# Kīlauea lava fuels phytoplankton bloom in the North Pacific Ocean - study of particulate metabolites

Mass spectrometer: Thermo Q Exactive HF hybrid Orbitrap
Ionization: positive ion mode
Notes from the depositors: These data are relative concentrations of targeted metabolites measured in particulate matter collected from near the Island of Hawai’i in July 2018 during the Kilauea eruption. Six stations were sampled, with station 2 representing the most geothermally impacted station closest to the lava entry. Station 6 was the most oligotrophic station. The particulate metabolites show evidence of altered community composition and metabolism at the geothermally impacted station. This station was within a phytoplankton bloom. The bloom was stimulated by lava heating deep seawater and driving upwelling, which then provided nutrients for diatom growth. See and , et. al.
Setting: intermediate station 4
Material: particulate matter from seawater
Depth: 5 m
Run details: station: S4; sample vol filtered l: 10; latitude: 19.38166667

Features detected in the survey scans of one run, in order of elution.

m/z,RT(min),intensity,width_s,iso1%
183.5979,1.03,3.2e5,2,-
130.0236,1.03,5.0e4,6,-
220.0508,1.03,5.0e4,3,-
135.0443,1.03,4.7e4,8,-
160.1081,1.03,6.9e5,2,-
273.0892,1.03,3.9e5,2,-
122.0603,1.03,2.4e5,13,-
110.5220,1.03,1.5e5,3,-
227.1026,1.03,1.3e5,2,-
165.0909,1.03,1.1e5,3,-
215.1391,1.03,8.9e4,6,-
291.0700,1.04,5.8e5,2,10
269.0880,1.04,5.2e5,2,-
269.1014,1.04,1.3e5,2,-
290.0859,1.04,1.1e5,2,-
323.2078,1.04,8.7e4,1,-
101.0795,1.04,4.8e4,7,-
158.1176,1.04,2.7e5,3,-
187.1441,1.04,8.8e4,9,-
141.0340,1.04,7.4e4,1,-
196.0169,1.04,5.4e4,3,-
144.0656,1.04,4.5e4,3,-
222.1158,1.05,3.1e5,3,-
177.0546,1.05,1.7e5,187,-
206.1210,1.05,8.0e4,3,-
193.9737,1.05,6.9e4,52,-
196.0282,1.05,5.9e4,4,-
239.9666,1.05,5.3e4,10,-
181.1223,1.05,4.7e4,2,-
167.5485,1.05,4.6e4,12,-
153.0407,1.05,5.2e5,2,-
94.5462,1.05,3.9e5,6,-
123.0489,1.05,4.8e4,2,-
151.0965,1.05,4.8e4,3,-
301.1395,1.06,5.8e5,3,16
240.1806,1.06,5.2e5,2,-
187.0942,1.06,2.7e5,2,-
212.1492,1.06,1.8e5,2,-
154.0362,1.06,8.4e4,24,-
150.0268,1.06,4.2e4,3,-
233.0786,1.06,9.2e4,2,-
214.0562,1.06,5.5e4,3,-
179.9812,1.06,4.7e4,5,-
159.0278,1.07,7.5e5,2,-
182.1037,1.07,3.6e5,2,-
146.1540,1.07,2.0e5,3,-
247.9922,1.07,1.9e5,2,-
138.0429,1.07,1.9e5,2,-
196.0456,1.07,1.5e5,4,-
293.0306,1.07,1.2e5,2,-
309.9829,1.07,1.2e5,2,-
277.0532,1.07,1.1e5,2,-
169.0487,1.07,1.1e5,2,-
308.0509,1.07,1.0e5,2,-
113.0236,1.07,6.4e4,4,-
209.0785,1.07,6.1e4,2,-
152.1282,1.07,5.4e4,2,-
185.9420,1.07,4.3e4,3,-
231.0840,1.07,5.6e5,3,-
184.0466,1.07,5.6e5,2,-
190.0336,1.07,3.6e5,2,-
219.1340,1.07,2.3e5,5,-
110.5220,1.07,1.6e5,3,-
212.0230,1.07,1.4e5,4,-
234.1159,1.07,1.2e5,3,-
181.0717,1.07,1.1e5,24,-
212.0156,1.07,9.9e4,2,-
209.1019,1.07,9.0e4,3,-
129.0660,1.07,8.0e4,3,-
238.0673,1.07,7.3e4,7,-
166.0361,1.07,7.3e4,1,-
177.0134,1.07,6.6e4,4,-
237.0719,1.07,6.2e4,3,-
198.9954,1.07,6.1e4,3,-
277.1259,1.08,2.7e5,3,-
127.0504,1.08,1.9e5,2,-
199.1806,1.08,1.2e5,3,-
257.1860,1.08,1.0e5,2,-
140.0342,1.08,7.1e4,2,-
159.5597,1.08,4.9e4,1,-
154.9802,1.08,4.6e4,9,-
279.1591,1.08,4.6e4,8,-
127.0392,1.08,4.5e4,3,-
181.1274,1.09,3.2e5,2,-
166.0725,1.09,1.2e5,2,-
144.1383,1.09,6.7e4,22,-
126.0055,1.09,4.4e4,5,-
120.0238,1.10,7.2e5,8,-
306.0810,1.10,2.1e5,2,24
238.0935,1.10,8.7e4,2,-
153.0600,1.10,5.1e4,2,-
343.1502,1.10,7.2e5,2,18
186.0387,1.10,5.5e5,2,-
294.1814,1.10,1.8e5,3,-
263.1497,1.10,1.5e5,3,-
192.1131,1.10,1.1e5,2,-
276.1079,1.10,9.6e4,3,-
143.0703,1.10,8.7e4,47,-
253.1183,1.10,7.7e4,2,-
112.0509,1.10,7.0e4,2,-
165.0538,1.10,5.9e4,1,-
189.1234,1.11,2.7e5,4,-
217.1547,1.11,1.2e5,4,-
159.9623,1.11,4.7e4,26,-
246.1449,1.11,1.3e5,5,-
114.4977,1.11,5.6e4,6,-
151.0965,1.11,3.7e4,4,-
127.1249,1.12,3.5e5,2,-
173.1303,1.12,3.3e5,2,-
368.1470,1.12,9.1e4,3,-
161.0597,1.12,5.9e4,9,-
184.1050,1.12,5.2e4,9,-
194.0098,1.12,4.7e4,9,-
159.0111,1.12,3.8e4,3,-
94.5463,1.12,3.5e5,18,-
180.0517,1.12,1.0e5,2,-
109.0922,1.12,8.0e4,2,-
218.1750,1.12,7.9e4,2,-
247.1289,1.12,6.7e4,5,-
224.1280,1.12,5.9e4,1,-
123.0490,1.12,5.5e4,3,-
183.0629,1.12,4.7e4,3,-
170.9937,1.12,4.2e4,3,-
103.0546,1.13,6.4e5,3,10
206.1387,1.13,1.2e5,2,-
109.0652,1.13,9.8e4,75,-
210.0503,1.13,8.5e4,2,-
131.0493,1.13,9.7e4,2,-
107.0495,1.13,9.4e4,5,-
98.0969,1.13,7.2e4,87,-
137.0961,1.14,1.6e5,13,-
110.5220,1.14,1.6e5,2,-
149.0598,1.14,1.1e5,3,-
128.0707,1.14,7.9e4,6,-
93.0704,1.14,6.8e4,24,-
211.0942,1.14,4.7e4,8,-
176.9916,1.14,4.4e4,2,-
165.0910,1.14,4.0e5,9,-
260.1605,1.14,3.2e5,5,15
119.0858,1.14,2.7e5,9,-
241.1046,1.14,2.0e5,9,-
230.0594,1.14,9.3e4,2,-
200.1281,1.14,8.9e4,7,-
105.0703,1.14,7.1e4,23,-
220.1180,1.14,6.6e4,2,-
135.1169,1.14,4.4e4,58,-
157.0285,1.14,3.7e4,6,-
223.0940,1.15,8.3e5,8,11
246.1700,1.15,2.9e5,7,-
236.9853,1.15,1.1e5,123,-
141.9835,1.15,9.0e4,13,-
292.1754,1.15,6.3e4,2,-
179.0678,1.15,4.6e4,5,-
183.9651,1.15,4.4e4,4,-
126.0055,1.15,4.4e4,5,-
229.0723,1.15,4.0e4,10,-
128.1072,1.15,3.8e4,3,-
104.9082,1.15,3.7e4,4,-
252.1091,1.15,7.3e5,2,11
307.1264,1.15,2.4e5,2,-
162.0774,1.15,1.8e5,3,-
110.5219,1.15,1.6e5,2,-
133.9681,1.15,1.1e5,189,-
99.0139,1.15,7.5e4,3,-
196.0168,1.15,4.7e4,4,-
233.9595,1.15,4.5e4,4,-
242.1499,1.15,4.3e4,4,-
142.0098,1.15,4.3e4,3,-
176.9522,1.15,3.9e4,8,-
144.0043,1.15,3.6e4,4,-
142.9963,1.15,3.6e4,3,-
147.0805,1.16,1.6e5,11,-
121.0650,1.16,7.2e4,17,-
243.1340,1.16,5.6e4,8,-
161.0961,1.16,4.9e4,2,-
183.1016,1.17,4.9e5,10,-
123.0806,1.17,1.5e5,18,-
233.1496,1.17,1.4e5,5,-
135.0805,1.17,6.5e4,46,-
180.5742,1.17,5.8e4,6,-
213.9694,1.17,5.4e4,51,-
247.1733,1.17,4.8e4,1,-
282.1424,1.17,4.4e4,3,-
129.0700,1.17,4.1e4,3,-
103.9560,1.17,3.8e4,6,-
283.1590,1.17,3.7e4,2,-
313.1758,1.17,3.8e5,3,18
200.1645,1.17,8.4e4,2,-
183.9882,1.17,5.4e4,2,-
239.0680,1.17,5.0e4,3,-
166.0943,1.17,4.8e4,3,-
267.1339,1.17,4.2e4,1,-
171.0627,1.17,3.7e4,4,-
203.1391,1.18,2.5e5,5,-
163.0754,1.18,5.8e4,64,-
153.0738,1.18,4.2e4,8,-
204.0493,1.18,8.5e4,2,-
187.0941,1.18,7.9e4,2,-
217.9539,1.18,4.5e4,84,-
198.8622,1.18,3.6e4,3,-
180.0516,1.19,2.2e5,3,-
198.0622,1.19,1.5e5,2,-
181.0971,1.19,7.7e4,2,-
222.6072,1.19,5.6e4,3,-
181.0594,1.19,4.9e4,1,-
154.0723,1.19,3.6e4,1,-
196.0945,1.19,4.6e4,2,-
139.0754,1.20,1.9e5,84,-
156.1020,1.20,1.3e5,3,-
275.0751,1.20,1.1e5,3,-
311.2078,1.20,9.7e4,2,-
294.1448,1.20,8.2e4,2,-
253.0932,1.20,4.4e4,1,-
117.0913,1.20,1.7e5,2,-
152.1281,1.20,8.1e4,3,-
171.1016,1.20,7.1e4,58,-
354.0789,1.20,5.5e4,3,-
191.9267,1.20,4.7e4,24,-
129.0525,1.20,4.0e4,17,-
322.1875,1.21,2.2e5,2,-
180.1594,1.21,1.8e5,2,-
297.1922,1.21,1.6e5,3,-
350.1811,1.21,1.1e5,4,-
259.2017,1.21,9.9e4,3,-
269.1133,1.21,5.5e4,3,-
138.5946,1.21,5.5e4,2,-
183.9883,1.21,5.4e4,2,-
172.9963,1.21,4.2e4,16,-
179.9812,1.21,4.1e4,5,-
99.0141,1.21,6.5e4,3,-
345.1658,1.21,5.8e4,2,-
135.9652,1.21,4.2e4,92,-
112.0760,1.21,4.1e4,20,-
235.0999,1.22,8.6e4,2,-
592.2045,1.22,5.2e4,2,-
97.0081,1.22,3.9e4,3,-
296.6057,1.22,6.2e5,3,19
313.2235,1.22,1.8e5,3,-
144.0656,1.22,4.7e4,4,-
202.0710,1.22,3.9e4,2,-
187.0965,1.22,3.5e4,4,-
359.2290,1.23,9.2e4,4,-
180.5745,1.23,6.6e4,8,-
156.0655,1.23,6.3e4,4,-
200.9911,1.23,6.1e4,13,-
160.0223,1.23,5.7e4,6,-
400.7226,1.23,5.7e4,2,-
316.0527,1.23,3.7e4,15,-
239.1027,1.24,7.6e4,3,-
183.9881,1.24,5.6e4,2,-
110.5220,1.24,1.7e5,5,-
301.1151,1.25,9.2e4,4,-
201.1471,1.25,5.7e4,5,-
389.1419,1.25,5.2e4,4,-
140.5337,1.25,4.8e4,11,-
384.1866,1.25,4.7e4,3,-
99.0140,1.25,7.2e4,3,-
149.0449,1.25,7.1e4,3,-
283.1264,1.25,4.9e4,3,-
133.9269,1.25,4.6e4,49,-
296.1242,1.25,4.5e4,2,-
213.2832,1.25,3.8e4,2,-
473.2133,1.25,3.7e4,2,-
167.0702,1.26,6.5e4,10,-
135.0442,1.26,6.4e4,7,-
388.2192,1.26,1.1e5,5,-
173.9594,1.26,4.2e4,2,-
233.9595,1.26,3.6e4,3,-
166.9432,1.27,5.8e4,53,-
114.4977,1.27,4.5e4,13,-
180.0880,1.27,9.7e4,2,-
185.1173,1.27,4.8e4,96,-
262.1479,1.27,4.6e4,5,-
141.0545,1.27,4.5e4,2,-
239.9666,1.27,4.2e4,10,-
245.0956,1.27,4.1e4,13,-
284.2069,1.28,7.2e5,3,14
183.9886,1.28,8.6e4,57,-
238.0674,1.28,4.2e4,13,-
232.1197,1.28,4.2e4,8,-
117.0702,1.28,3.6e4,4,-
260.1508,1.28,3.5e4,3,-
143.1068,1.28,2.8e5,3,-
183.0993,1.28,2.2e5,2,-
277.1049,1.28,8.5e4,2,-
157.0473,1.28,3.8e4,16,-
253.1183,1.29,7.5e4,3,-
290.0861,1.29,7.3e4,2,-
123.0555,1.29,3.9e4,67,-
268.1042,1.30,2.8e5,3,-
260.1130,1.30,4.3e4,2,-
143.0108,1.30,3.6e4,4,-
194.1289,1.30,6.9e5,3,13
201.1098,1.30,3.6e5,2,-
149.9404,1.30,2.6e5,149,-
131.9299,1.30,1.6e5,125,-
129.9792,1.30,1.3e5,194,-
160.0228,1.30,7.5e4,4,-
253.1480,1.30,6.3e4,3,-
117.9548,1.30,4.3e4,136,-
105.0339,1.30,3.7e4,4,-
275.1102,1.31,4.0e5,3,13
178.1227,1.31,2.2e5,8,16
310.1400,1.31,1.0e5,3,-
99.0141,1.31,8.4e4,2,-
231.1203,1.31,8.2e4,3,-
298.1861,1.31,7.0e4,3,-
331.1977,1.31,4.3e4,3,-
159.5598,1.31,3.9e4,3,-
253.1283,1.31,1.3e5,3,-
270.1549,1.31,1.2e5,3,-
321.1522,1.31,8.0e4,4,-
316.1969,1.31,7.3e4,4,-
200.9912,1.31,5.0e4,4,-
158.0813,1.31,5.0e4,3,-
400.1816,1.31,4.6e4,1,-
223.1078,1.32,6.8e4,3,-
201.1472,1.32,6.6e4,3,-
148.5225,1.32,5.6e4,12,-
116.9722,1.32,8.4e4,120,-
292.1524,1.32,6.3e4,4,-
151.0754,1.32,5.9e4,76,-
122.0603,1.33,1.9e5,99,-
167.0701,1.33,4.9e4,2,-
142.0976,1.33,4.3e4,2,-
141.9836,1.33,9.4e4,17,-
180.5747,1.33,6.7e4,6,-
128.1072,1.33,3.8e4,12,-
160.0969,1.33,3.8e4,5,-
210.0584,1.35,3.9e5,257,-
127.0504,1.35,2.3e5,3,-
110.5221,1.35,1.9e5,7,-
232.1545,1.35,1.4e5,5,-
265.0796,1.35,9.2e4,2,-
178.0863,1.35,5.5e4,2,-
103.0507,1.35,4.5e4,42,-
103.0323,1.35,4.0e4,3,-
214.9004,1.35,3.9e4,3,-
213.2833,1.35,3.8e4,4,-
150.0853,1.36,7.3e4,4,-
160.0227,1.37,5.9e4,4,-
129.0535,1.37,4.7e4,37,-
208.1333,1.37,1.6e5,3,-
210.0612,1.37,5.4e4,5,-
200.9912,1.37,4.9e4,4,-
94.5468,1.38,2.3e5,18,-
237.1234,1.38,8.1e4,2,-
98.9846,1.38,4.2e4,13,-
516.2782,1.39,6.1e4,5,-
180.5743,1.39,4.4e4,4,-
98.0141,1.39,4.3e4,10,-
345.2022,1.39,7.8e4,5,-
126.0055,1.39,3.6e4,14,-
295.1290,1.39,3.5e4,3,-
239.1755,1.40,5.8e5,2,12
178.0724,1.40,2.6e5,3,-
311.1239,1.40,1.1e5,4,-
298.1147,1.40,3.9e4,1,-
311.2079,1.41,1.5e5,3,-
359.1815,1.41,9.8e4,4,-
226.0386,1.41,7.1e4,5,-
170.9609,1.41,7.1e4,202,-
117.1026,1.41,7.3e4,3,-
166.1227,1.41,5.3e4,2,-
173.9583,1.41,4.2e4,13,-
94.5463,1.42,2.6e5,5,-
200.9909,1.42,4.7e4,3,-
362.1811,1.43,1.9e5,4,21
225.6266,1.43,9.0e4,3,-
360.2130,1.43,4.2e4,1,-
332.2181,1.43,3.9e4,2,-
173.9586,1.43,4.3e4,23,-
378.1760,1.44,5.1e4,5,-
250.0936,1.44,4.0e4,1,-
247.1667,1.44,1.9e5,10,-
124.0871,1.44,6.4e4,29,-
246.0367,1.45,1.4e5,3,-
211.0579,1.45,3.9e4,6,-
143.0108,1.45,3.9e4,18,-
230.0595,1.45,2.3e5,3,-
141.9835,1.45,8.9e4,5,-
200.9910,1.45,4.9e4,3,-
172.9961,1.45,4.6e4,3,-
186.1854,1.45,4.1e4,7,-
143.0275,1.45,4.0e4,1,-
157.0860,1.46,9.6e4,70,-
111.5222,1.46,6.3e4,12,-
99.0142,1.47,9.6e4,17,-
241.1183,1.47,8.1e4,3,-
182.0674,1.47,7.7e4,3,-
142.0863,1.47,6.4e4,4,-
180.1383,1.47,6.3e4,2,-
180.5747,1.47,6.0e4,7,-
403.1212,1.47,5.9e4,2,-
160.0969,1.47,5.4e4,10,-
229.1548,1.48,1.5e5,4,-
181.0847,1.48,4.7e4,14,-
110.5220,1.48,1.8e5,10,-
160.0228,1.48,5.5e4,9,-
286.1281,1.49,6.1e4,7,-
